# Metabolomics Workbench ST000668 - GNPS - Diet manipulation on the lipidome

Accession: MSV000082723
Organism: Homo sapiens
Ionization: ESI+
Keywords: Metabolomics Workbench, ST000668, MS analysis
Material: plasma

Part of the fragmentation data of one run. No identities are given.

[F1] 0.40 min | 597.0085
#1 136.939(97)
#2 138.937(83)
#3 218.942(99)
#4 220.940(68)
#5 234.916(59)
#6 236.915(71)
#7 275.064(69)
#8 291.038(301)
#9 307.013(1000)
#10 316.918(119)
#11 318.919(223)
#12 373.041(54)
#13 389.017(73)
#14 416.895(75)
#15 455.044(102)
#16 471.016(176)
#17 471.162(65)
#18 498.897(223)

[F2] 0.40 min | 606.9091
#1 138.938(112)
#2 218.942(215)
#3 220.941(161)
#4 234.916(98)
#5 236.915(166)
#6 291.037(240)
#7 300.943(103)
#8 307.012(1000)
#9 316.920(283)
#10 318.920(401)
#11 334.892(145)
#12 416.888(100)
#13 455.047(190)
#14 471.016(162)
#15 496.898(112)
#16 498.896(395)
#17 537.046(123)
#18 596.872(357)

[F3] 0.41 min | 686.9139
#1 218.942(208)
#2 220.939(126)
#3 234.918(154)
#4 236.916(161)
#5 291.038(230)
#6 300.945(183)
#7 307.012(1000)
#8 316.920(370)
#9 318.917(358)
#10 334.895(145)
#11 373.043(108)
#12 416.893(123)
#13 455.044(154)
#14 471.018(283)
#15 496.898(116)
#16 498.897(393)
#17 537.052(106)
#18 596.874(352)

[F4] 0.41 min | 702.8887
#1 218.943(393)
#2 234.917(412)
#3 236.916(269)
#4 284.972(183)
#5 300.947(260)
#6 307.012(604)
#7 316.919(676)
#8 318.917(617)
#9 332.891(256)
#10 334.893(303)
#11 416.895(246)
#12 496.900(357)
#13 498.897(599)
#14 514.877(219)
#15 596.873(1000)
#16 687.276(279)
#17 694.845(410)
#18 702.891(217)

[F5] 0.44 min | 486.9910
#1 136.939(87)
#2 202.968(218)
#3 218.941(597)
#4 234.917(206)
#5 269.001(45)
#6 284.972(271)
#7 300.947(961)
#8 307.013(1000)
#9 316.919(377)
#10 366.973(92)
#11 389.017(145)
#12 398.922(245)
#13 464.954(175)
#14 465.253(60)
#15 486.990(176)

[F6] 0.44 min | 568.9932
#1 136.940(93)
#2 202.968(98)
#3 218.942(326)
#4 234.917(301)
#5 284.973(243)
#6 300.947(509)
#7 307.012(1000)
#8 316.919(474)
#9 332.893(162)
#10 382.949(99)
#11 389.014(153)
#12 398.921(123)
#13 414.902(137)
#14 464.947(203)
#15 471.020(183)
#16 486.992(176)
#17 512.867(105)
#18 568.998(132)

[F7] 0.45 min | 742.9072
#1 218.942(545)
#2 234.917(414)
#3 284.972(325)
#4 300.945(437)
#5 307.012(1000)
#6 316.918(997)
#7 332.891(333)
#8 398.928(182)
#9 414.896(459)
#10 464.948(231)
#11 471.023(185)
#12 480.941(172)
#13 486.994(232)
#14 496.897(250)
#15 512.868(370)
#16 578.906(393)
#17 594.872(173)
#18 610.841(184)

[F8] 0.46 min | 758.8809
#1 218.942(473)
#2 234.916(444)
#3 300.943(610)
#4 307.013(938)
#5 316.919(1000)
#6 332.891(414)
#7 332.909(256)
#8 398.921(343)
#9 414.896(377)
#10 480.928(293)
#11 486.990(280)
#12 496.904(232)
#13 512.871(552)
#14 562.951(247)
#15 568.989(273)
#16 578.896(354)
#17 610.843(283)
#18 676.883(441)

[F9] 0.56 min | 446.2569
#1 59.062(308)
#2 399.171(88)
#3 443.231(1000)

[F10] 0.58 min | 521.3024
#1 175.132(62)
#2 233.174(54)
#3 291.215(41)
#4 453.165(787)
#5 483.352(486)
#6 488.302(54)
#7 500.377(775)
#8 521.306(1000)

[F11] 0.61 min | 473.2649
#1 59.063(480)
#2 119.085(52)
#3 135.080(44)
#4 281.137(44)
#5 415.210(446)
#6 460.268(631)
#7 473.263(1000)

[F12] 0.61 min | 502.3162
#1 88.113(712)
#2 415.211(136)
#3 460.266(211)
#4 473.262(720)
#5 502.314(1000)

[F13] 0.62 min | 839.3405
#1 425.134(175)
#2 453.166(1000)
#3 473.264(131)
#4 502.314(487)
#5 839.335(105)

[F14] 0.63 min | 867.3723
#1 453.165(1000)
#2 454.057(68)
#3 454.244(65)
#4 454.379(60)
#5 454.410(51)
#6 454.556(179)
#7 454.720(86)
#8 454.880(53)
#9 455.057(46)
#10 867.368(438)

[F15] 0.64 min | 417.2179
#1 115.054(47)
#2 119.085(1000)
#3 120.088(720)
#4 121.092(196)
#5 135.042(114)
#6 143.049(61)
#7 171.043(77)
#8 201.053(316)
#9 286.144(353)
#10 417.215(242)

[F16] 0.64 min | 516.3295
#1 102.128(244)
#2 135.079(62)
#3 283.145(48)
#4 417.216(1000)
#5 434.242(124)
#6 516.329(234)

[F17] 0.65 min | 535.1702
#1 416.215(40)
#2 417.216(1000)
#3 434.241(130)
#4 453.165(590)
#5 516.330(583)
#6 535.164(61)

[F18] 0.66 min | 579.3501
#1 175.132(117)
#2 233.172(86)
#3 291.214(70)
#4 417.215(604)
#5 434.244(63)
#6 453.163(636)
#7 516.330(317)
#8 535.161(70)
#9 541.394(428)
#10 558.418(1000)
#11 579.349(646)

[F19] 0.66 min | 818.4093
#1 119.084(137)
#2 135.079(41)
#3 387.181(56)
#4 415.209(488)
#5 417.216(333)
#6 432.236(265)
#7 434.243(66)
#8 437.184(44)
#9 453.164(383)
#10 475.150(41)
#11 516.327(270)
#12 519.180(63)
#13 535.155(45)
#14 541.393(257)
#15 558.418(791)
#16 579.348(1000)
#17 818.407(82)

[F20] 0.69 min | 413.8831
#1 119.085(411)
#2 133.066(184)
#3 133.100(79)
#4 135.080(468)
#5 143.078(55)
#6 397.201(1000)
#7 397.230(151)

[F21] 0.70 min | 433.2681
#1 119.086(586)
#2 120.089(326)
#3 135.081(265)
#4 136.084(123)
#5 281.138(66)
#6 282.141(91)
#7 415.211(73)
#8 416.214(1000)

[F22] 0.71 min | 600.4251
#1 119.085(113)
#2 120.089(86)
#3 135.080(129)
#4 136.083(74)
#5 282.140(62)
#6 416.214(1000)
#7 433.238(97)
#8 600.424(60)

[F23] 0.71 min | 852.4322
#1 416.213(66)
#2 437.193(1000)
#3 438.197(977)

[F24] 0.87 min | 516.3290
#1 102.128(61)
#2 119.084(42)
#3 437.192(1000)
#4 456.168(275)
#5 456.285(168)
#6 516.331(171)

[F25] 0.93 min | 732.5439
#1 175.133(88)
#2 233.173(59)
#3 417.217(241)
#4 421.176(79)
#5 453.167(1000)
#6 462.275(319)
#7 715.515(114)
#8 732.543(974)

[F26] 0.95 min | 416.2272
#1 119.086(1000)
#2 120.088(317)
#3 133.065(447)
#4 134.067(70)
#5 135.080(340)
#6 136.083(77)
#7 227.045(69)
#8 263.129(198)
#9 264.130(66)
#10 281.137(234)
#11 282.142(77)
#12 287.066(117)
#13 343.129(691)
#14 369.252(114)
#15 397.200(430)
#16 398.205(139)
#17 399.191(979)
#18 414.234(185)

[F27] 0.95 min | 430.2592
#1 133.065(1000)
#2 135.080(55)
#3 227.046(89)
#4 251.127(383)
#5 263.128(145)
#6 279.124(63)
#7 281.137(128)
#8 287.069(189)
#9 343.129(775)
#10 369.176(51)
#11 397.202(281)
#12 398.199(86)
#13 399.191(645)
#14 414.227(101)
#15 415.210(432)
#16 416.215(282)
#17 416.242(62)
#18 430.260(235)

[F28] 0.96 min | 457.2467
#1 59.063(379)
#2 133.066(389)
#3 227.044(82)
#4 251.128(608)
#5 281.135(108)
#6 287.070(157)
#7 343.130(730)
#8 397.199(391)
#9 398.204(115)
#10 399.195(1000)
#11 413.189(59)
#12 414.227(211)
#13 414.268(89)
#14 415.213(624)
#15 416.222(321)
#16 430.259(319)
#17 455.175(488)
#18 455.255(260)

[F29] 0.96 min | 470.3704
#1 133.064(134)
#2 133.102(174)
#3 251.125(513)
#4 263.124(141)
#5 281.135(288)
#6 287.070(218)
#7 343.129(929)
#8 397.201(386)
#9 399.193(1000)
#10 414.223(275)
#11 415.209(725)
#12 415.229(144)
#13 416.213(507)
#14 430.254(631)
#15 453.340(133)
#16 455.176(795)
#17 455.257(588)
#18 457.251(430)

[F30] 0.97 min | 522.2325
#1 161.132(86)
#2 251.126(69)
#3 260.992(99)
#4 337.024(87)
#5 343.134(170)
#6 393.084(369)
#7 397.202(94)
#8 399.193(145)
#9 415.208(139)
#10 416.221(125)
#11 433.174(72)
#12 449.148(1000)
#13 457.257(305)
#14 473.262(507)
#15 478.234(71)
#16 502.315(623)
#17 515.309(234)
#18 522.239(175)

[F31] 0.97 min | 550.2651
#1 161.130(54)
#2 260.995(63)
#3 337.025(146)
#4 393.086(362)
#5 399.185(48)
#6 416.221(67)
#7 433.175(74)
#8 449.148(1000)
#9 455.254(56)
#10 457.260(106)
#11 470.368(53)
#12 473.265(269)
#13 502.316(321)
#14 509.206(63)
#15 515.309(168)
#16 515.367(56)
#17 522.235(96)
#18 550.267(136)

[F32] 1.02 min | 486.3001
#1 88.113(101)
#2 133.065(518)
#3 235.131(70)
#4 251.127(1000)
#5 367.188(43)
#6 385.201(279)
#7 402.224(89)
#8 415.355(41)
#9 433.368(46)
#10 486.297(443)

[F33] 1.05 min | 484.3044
#1 88.113(112)
#2 133.087(69)
#3 233.034(72)
#4 251.051(43)
#5 279.025(49)
#6 321.239(1000)
#7 327.077(504)
#8 327.198(65)
#9 344.220(50)
#10 344.272(42)
#11 344.314(212)
#12 403.355(69)
#13 413.338(67)
#14 431.349(143)
#15 449.356(126)
#16 467.304(52)
#17 467.369(161)
#18 484.309(216)

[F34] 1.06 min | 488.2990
#1 119.086(215)
#2 135.080(125)
#3 233.035(83)
#4 249.112(95)
#5 321.240(1000)
#6 327.077(480)
#7 327.204(141)
#8 344.316(146)
#9 403.358(275)
#10 413.342(99)
#11 425.235(138)
#12 431.350(357)
#13 449.360(274)
#14 467.305(164)
#15 467.369(345)
#16 484.310(475)
#17 484.387(454)
#18 488.298(449)

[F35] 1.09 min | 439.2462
#1 119.085(142)
#2 135.114(84)
#3 161.131(42)
#4 171.112(43)
#5 189.126(155)
#6 311.200(716)
#7 367.262(1000)

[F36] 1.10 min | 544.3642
#1 88.112(170)
#2 119.085(49)
#3 184.075(45)
#4 189.128(50)
#5 250.975(49)
#6 311.199(648)
#7 367.232(45)
#8 367.263(692)
#9 415.210(34)
#10 422.360(44)
#11 439.154(82)
#12 439.195(336)
#13 439.246(111)
#14 439.299(49)
#15 439.335(69)
#16 439.360(49)
#17 439.376(30)
#18 544.360(1000)

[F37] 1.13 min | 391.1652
#1 145.100(94)
#2 149.023(1000)
#3 159.080(234)
#4 167.032(123)
#5 173.095(57)
#6 173.132(241)
#7 201.125(110)
#8 209.078(69)
#9 215.141(428)
#10 219.139(246)
#11 230.248(685)
#12 279.155(71)
#13 313.118(689)
#14 369.182(123)
#15 373.180(190)
#16 386.206(339)
#17 386.320(82)
#18 391.162(259)

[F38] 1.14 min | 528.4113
#1 133.084(59)
#2 184.072(434)
#3 285.240(41)
#4 391.158(47)
#5 391.182(46)
#6 450.293(111)
#7 468.307(1000)
#8 493.392(47)
#9 511.389(84)
#10 528.411(327)

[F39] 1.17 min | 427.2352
#1 59.064(74)
#2 133.065(114)
#3 135.079(164)
#4 149.022(677)
#5 171.115(57)
#6 191.069(80)
#7 199.112(53)
#8 205.085(56)
#9 207.100(158)
#10 209.079(104)
#11 263.126(376)
#12 274.273(859)
#13 279.093(75)
#14 279.154(93)
#15 397.199(1000)
#16 414.240(60)

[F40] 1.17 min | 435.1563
#1 133.062(51)
#2 149.022(276)
#3 191.072(42)
#4 207.099(109)
#5 209.080(62)
#6 219.056(54)
#7 263.126(342)
#8 274.273(650)
#9 277.107(41)
#10 279.094(108)
#11 397.200(1000)
#12 414.236(63)
#13 427.234(79)
#14 435.153(436)

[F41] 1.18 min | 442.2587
#1 119.085(171)
#2 133.065(73)
#3 135.080(118)
#4 207.100(88)
#5 263.127(380)
#6 274.272(203)
#7 397.200(1000)
#8 427.237(45)
#9 435.154(356)
#10 442.261(179)

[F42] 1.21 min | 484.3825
#1 88.114(43)
#2 133.066(62)
#3 135.081(121)
#4 145.103(41)
#5 199.113(55)
#6 207.101(330)
#7 217.118(45)
#8 263.127(306)
#9 301.142(54)
#10 318.297(64)
#11 397.200(1000)
#12 419.186(383)
#13 484.378(46)

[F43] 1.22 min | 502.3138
#1 184.073(309)
#2 397.199(151)
#3 419.180(62)
#4 476.311(86)
#5 494.321(1000)
#6 502.315(60)

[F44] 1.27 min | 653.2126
#1 184.073(171)
#2 520.336(75)
#3 544.337(168)
#4 550.324(63)
#5 568.337(1000)

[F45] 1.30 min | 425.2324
#1 133.064(1000)
#2 135.081(85)
#3 141.091(101)
#4 177.124(45)
#5 291.159(279)

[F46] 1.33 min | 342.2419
#1 123.118(58)
#2 133.065(532)
#3 231.100(59)
#4 249.109(246)
#5 256.263(167)
#6 274.271(1000)
#7 309.222(91)
#8 342.245(48)

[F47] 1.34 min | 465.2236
#1 133.065(234)
#2 147.119(117)
#3 159.021(398)
#4 161.136(50)
#5 215.081(158)
#6 231.103(76)
#7 249.110(47)
#8 274.273(677)
#9 309.129(105)
#10 325.280(54)
#11 371.196(1000)
#12 405.165(159)
#13 405.179(60)
#14 465.222(936)

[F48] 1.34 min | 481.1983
#1 133.062(195)
#2 147.113(56)
#3 159.020(291)
#4 159.039(58)
#5 159.133(78)
#6 215.082(270)
#7 219.083(114)
#8 274.272(818)
#9 309.135(108)
#10 309.252(54)
#11 371.199(1000)
#12 405.166(632)
#13 465.214(769)
#14 465.231(620)

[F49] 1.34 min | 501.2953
#1 59.062(917)
#2 133.064(1000)
#3 135.079(145)
#4 141.091(119)
#5 159.019(185)
#6 177.127(95)
#7 231.101(167)
#8 233.119(110)
#9 249.112(802)
#10 274.270(350)
#11 309.170(234)
#12 371.198(740)
#13 405.166(231)
#14 425.232(132)
#15 465.225(683)
#16 481.194(443)
#17 488.304(446)
#18 501.297(625)

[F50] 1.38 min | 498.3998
#1 133.083(109)
#2 177.115(66)
#3 184.073(645)
#4 258.112(53)
#5 327.202(178)
#6 337.274(247)
#7 424.344(791)
#8 464.347(83)
#9 476.308(177)
#10 478.287(250)
#11 478.318(490)
#12 478.342(84)
#13 481.376(180)
#14 482.203(138)
#15 482.324(763)
#16 494.324(1000)
#17 494.364(79)
#18 498.397(234)

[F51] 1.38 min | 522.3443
#1 104.109(28)
#2 124.999(33)
#3 133.084(16)
#4 184.072(296)
#5 185.076(103)
#6 186.079(56)
#7 327.200(35)
#8 337.272(69)
#9 424.340(179)
#10 453.158(30)
#11 464.314(19)
#12 476.311(22)
#13 478.320(194)
#14 482.320(141)
#15 494.323(211)
#16 498.402(76)
#17 504.330(68)
#18 522.344(1000)

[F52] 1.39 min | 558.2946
#1 184.072(210)
#2 185.076(78)
#3 186.078(55)
#4 337.273(47)
#5 424.341(135)
#6 478.321(154)
#7 482.321(124)
#8 494.324(179)
#9 498.399(65)
#10 499.221(146)
#11 504.331(70)
#12 522.344(1000)
#13 558.294(848)

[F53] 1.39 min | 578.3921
#1 184.072(179)
#2 424.342(45)
#3 482.322(42)
#4 494.324(49)
#5 499.221(101)
#6 502.326(53)
#7 520.339(1000)
#8 522.343(319)
#9 558.294(609)
#10 578.392(102)

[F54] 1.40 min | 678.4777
#1 184.072(50)
#2 499.216(75)
#3 502.330(80)
#4 520.337(1000)
#5 522.345(181)
#6 531.249(72)
#7 558.292(311)
#8 561.275(48)
#9 573.398(58)
#10 578.393(81)
#11 590.317(171)
#12 590.427(270)
#13 661.447(48)
#14 678.473(251)

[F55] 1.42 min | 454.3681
#1 133.085(209)
#2 147.117(80)
#3 177.109(177)
#4 223.051(108)
#5 243.013(85)
#6 283.176(331)
#7 375.117(92)
#8 413.262(110)
#9 431.173(1000)
#10 431.277(80)
#11 437.333(57)
#12 437.352(47)
#13 454.371(342)

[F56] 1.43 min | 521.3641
#1 104.107(100)
#2 124.999(41)
#3 184.073(1000)
#4 185.076(163)
#5 502.328(127)
#6 503.331(243)

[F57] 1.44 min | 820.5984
#1 184.074(119)
#2 521.343(179)
#3 526.328(64)
#4 542.320(53)
#5 544.338(1000)
#6 635.383(80)
#7 820.598(718)

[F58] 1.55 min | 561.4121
#1 146.981(97)
#2 184.073(495)
#3 291.229(46)
#4 313.276(163)
#5 337.274(154)
#6 458.346(135)
#7 459.248(444)
#8 460.280(65)
#9 478.289(115)
#10 478.319(198)
#11 518.322(1000)
#12 528.354(66)
#13 529.364(52)
#14 546.354(963)
#15 561.412(445)

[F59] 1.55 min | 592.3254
#1 119.085(220)
#2 133.065(70)
#3 146.982(69)
#4 184.074(314)
#5 313.274(184)
#6 337.273(71)
#7 441.321(106)
#8 458.347(78)
#9 459.251(449)
#10 478.291(95)
#11 478.322(242)
#12 518.321(1000)
#13 546.355(916)
#14 546.398(119)
#15 547.265(81)
#16 547.288(75)
#17 561.410(699)
#18 592.329(429)

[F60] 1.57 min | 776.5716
#1 503.304(118)
#2 547.331(156)
#3 591.357(44)
#4 644.491(244)
#5 688.519(761)
#6 732.543(1000)
#7 776.570(328)

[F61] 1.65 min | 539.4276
#1 71.086(50)
#2 131.087(51)
#3 133.066(224)
#4 189.127(1000)
#5 237.063(100)
#6 339.191(183)
#7 339.269(55)
#8 346.017(454)
#9 346.272(111)
#10 346.304(139)
#11 349.301(112)
#12 384.291(88)
#13 384.305(117)
#14 384.335(547)
#15 391.371(118)
#16 485.401(66)

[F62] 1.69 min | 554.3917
#1 184.073(273)
#2 478.328(73)
#3 496.338(1000)
#4 522.353(249)
#5 554.391(76)

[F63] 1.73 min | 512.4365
#1 89.061(59)
#2 133.086(220)
#3 177.112(110)
#4 184.074(155)
#5 185.076(46)
#6 327.201(907)
#7 479.330(109)
#8 495.387(199)
#9 497.342(1000)

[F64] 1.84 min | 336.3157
#1 57.075(40)
#2 89.062(151)
#3 133.085(62)
#4 151.095(1000)
#5 319.281(239)
#6 336.311(327)

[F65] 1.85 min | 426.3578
#1 85.030(87)
#2 133.085(157)
#3 151.097(74)
#4 167.030(30)
#5 177.110(99)
#6 195.122(615)
#7 239.148(708)
#8 319.281(30)
#9 336.297(35)
#10 338.203(30)
#11 363.308(399)
#12 367.279(31)
#13 380.337(144)
#14 407.335(364)
#15 408.370(77)
#16 424.360(490)
#17 426.355(1000)

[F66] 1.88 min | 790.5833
#1 177.111(45)
#2 485.260(82)
#3 503.303(177)
#4 522.353(56)
#5 544.333(142)
#6 547.332(144)
#7 702.533(1000)
#8 746.559(878)
#9 790.584(300)

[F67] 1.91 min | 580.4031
#1 184.072(251)
#2 339.288(41)
#3 425.258(71)
#4 435.170(142)
#5 469.288(457)
#6 487.199(284)
#7 491.227(41)
#8 491.371(77)
#9 504.343(72)
#10 522.354(869)
#11 528.361(1000)
#12 528.438(56)
#13 580.401(167)

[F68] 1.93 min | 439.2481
#1 101.029(47)
#2 119.087(127)
#3 133.066(285)
#4 135.083(336)
#5 145.116(84)
#6 159.119(59)
#7 161.134(89)
#8 207.101(100)
#9 298.273(161)
#10 319.196(712)
#11 337.206(1000)
#12 379.208(204)
#13 379.244(45)
#14 439.245(97)

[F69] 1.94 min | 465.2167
#1 119.087(207)
#2 131.085(102)
#3 133.067(88)
#4 135.083(152)
#5 207.097(105)
#6 220.128(200)
#7 235.148(427)
#8 237.164(107)
#9 263.121(216)
#10 298.276(164)
#11 319.193(320)
#12 331.149(92)
#13 337.205(1000)
#14 379.236(109)
#15 379.251(379)
#16 379.277(74)
#17 401.191(225)
#18 439.251(212)

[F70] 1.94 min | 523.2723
#1 59.063(94)
#2 104.108(84)
#3 125.000(103)
#4 184.073(1000)
#5 185.076(228)
#6 235.147(169)
#7 319.194(96)
#8 331.145(88)
#9 337.204(281)
#10 339.289(365)
#11 379.216(59)
#12 379.250(180)
#13 439.254(99)
#14 462.298(122)
#15 480.308(420)
#16 480.339(609)
#17 505.346(177)
#18 523.271(182)

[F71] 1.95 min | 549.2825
#1 59.063(80)
#2 146.982(44)
#3 184.073(157)
#4 327.291(46)
#5 337.207(43)
#6 339.289(97)
#7 379.252(55)
#8 473.262(180)
#9 480.307(91)
#10 480.343(122)
#11 505.348(90)
#12 523.357(1000)
#13 532.335(479)
#14 549.286(108)

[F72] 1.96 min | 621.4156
#1 415.253(138)
#2 416.256(129)
#3 614.478(337)
#4 615.484(1000)
#5 621.418(49)

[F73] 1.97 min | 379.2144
#1 293.024(96)
#2 319.191(370)
#3 337.202(1000)
#4 355.211(87)
#5 377.234(67)

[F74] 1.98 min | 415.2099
#1 119.086(97)
#2 319.195(319)
#3 337.204(1000)
#4 351.224(41)
#5 379.220(120)
#6 379.250(522)
#7 379.314(54)
#8 380.250(81)
